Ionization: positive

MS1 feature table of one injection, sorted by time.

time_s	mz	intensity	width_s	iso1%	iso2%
56	115.039	2.9e1	3	-	-
56	264.018	2.3e1	5	-	-
57	259.082	4.7e1	3	-	-
57	109.027	4.3e1	3	-	-
57	204.085	3.7e1	3	-	-
57	1391.430	3.4e1	3	-	-
57	205.116	2.9e1	3	-	-
57	294.001	2.6e1	3	-	-
57	1921.623	2.4e1	2	-	-
57	770.742	2.0e1	2	-	-
57	223.061	2.0e1	2	-	-
57	133.062	1.9e1	6	-	-
57	448.170	3.4e1	3	-	-
57	456.070	2.8e1	4	-	-
57	741.168	2.7e1	4	-	-
57	354.101	2.5e1	4	-	-
57	175.115	2.3e1	3	-	-
58	134.046	4.2e1	7	-	-
58	146.092	3.6e1	2	-	-
58	491.183	2.4e1	4	-	-
58	805.181	3.6e1	5	-	-
59	874.074	3.4e1	3	-	-
59	592.994	1.8e1	3	-	-
59	494.010	2.8e1	4	-	-
60	533.058	2.2e1	3	-	-
60	219.095	1.5e1	4	-	-
60	537.093	1.3e1	4	-	-
60	285.921	1.7e1	6	-	-
61	460.200	4.1e1	5	-	-
61	123.061	1.1e1	3	-	-
61	532.963	1.0e1	4	-	-
62	384.088	1.7e1	4	-	-
62	210.938	1.7e1	6	-	-
62	177.960	1.2e1	4	-	-
62	113.963	1.6e1	4	-	-
63	229.973	1.6e1	5	-	-
63	203.049	1.3e1	4	-	-
64	291.012	1.3e1	4	-	-
64	219.028	1.1e1	7	-	-
65	205.953	3.3e1	10	24	-
65	157.013	2.7e1	12	-	-
66	230.996	1.4e1	3	-	-
66	393.989	1.5e1	5	-	-
67	322.975	3.7e1	6	-	-
67	326.973	1.0e1	3	-	-
68	275.991	2.5e1	6	-	-
68	348.068	2.3e1	3	-	-
68	139.040	1.9e1	4	-	-
68	177.957	1.2e1	5	-	-
69	277.032	2.3e1	5	-	-
70	325.044	3.6e1	4	-	-
71	147.077	1.2e1	6	-	-
71	138.058	1.0e1	10	-	-
72	495.019	1.2e1	4	-	-
72	113.966	2.6e1	9	-	-
73	148.058	1.8e1	11	-	-
73	205.951	1.4e1	4	-	-
74	128.954	2.7e1	7	-	-
74	130.052	2.5e1	3	-	-
74	143.960	1.7e1	8	-	-
75	277.102	3.2e1	4	-	-
76	117.937	9.7e0	5	-	-
77	275.997	2.2e1	10	-	-
78	101.023	1.1e1	4	-	-
78	308.092	4.6e1	4	-	-
78	112.049	3.4e1	3	-	-
78	217.131	3.0e1	2	-	-
78	127.038	1.5e1	7	-	-
79	136.061	3.2e1	6	-	-
79	386.024	2.1e1	3	-	-
79	143.034	1.0e1	5	-	-
79	128.952	3.4e1	6	-	-
79	277.031	2.6e1	5	-	-
79	130.966	2.0e1	4	-	-
79	115.045	1.0e1	6	-	-
80	158.962	3.8e1	6	-	-
80	157.012	1.1e1	5	-	-
80	124.040	1.9e1	4	-	-
80	189.045	1.3e1	9	-	-
81	259.968	1.2e1	3	-	-
81	115.969	1.0e1	7	-	-
82	145.933	9.1e0	5	-	-
84	130.049	1.7e1	5	-	-
84	322.087	1.6e1	7	-	-
85	158.964	3.2e1	8	-	-
85	286.967	1.5e1	4	-	-
85	467.973	1.1e1	4	-	-
86	113.966	3.3e1	11	-	-
86	231.013	1.8e1	7	-	-
86	104.055	2.6e1	2	-	-
87	281.059	1.1e1	3	-	-
88	285.945	1.3e1	4	-	-
88	141.019	3.3e1	4	-	-
89	113.023	3.7e1	3	-	-
89	143.036	3.7e1	4	-	-
89	125.025	3.6e1	3	-	-
89	462.983	3.5e1	3	37	-
89	405.985	3.4e1	4	-	-
89	228.056	2.3e1	3	-	-
89	450.980	3.7e1	3	-	-
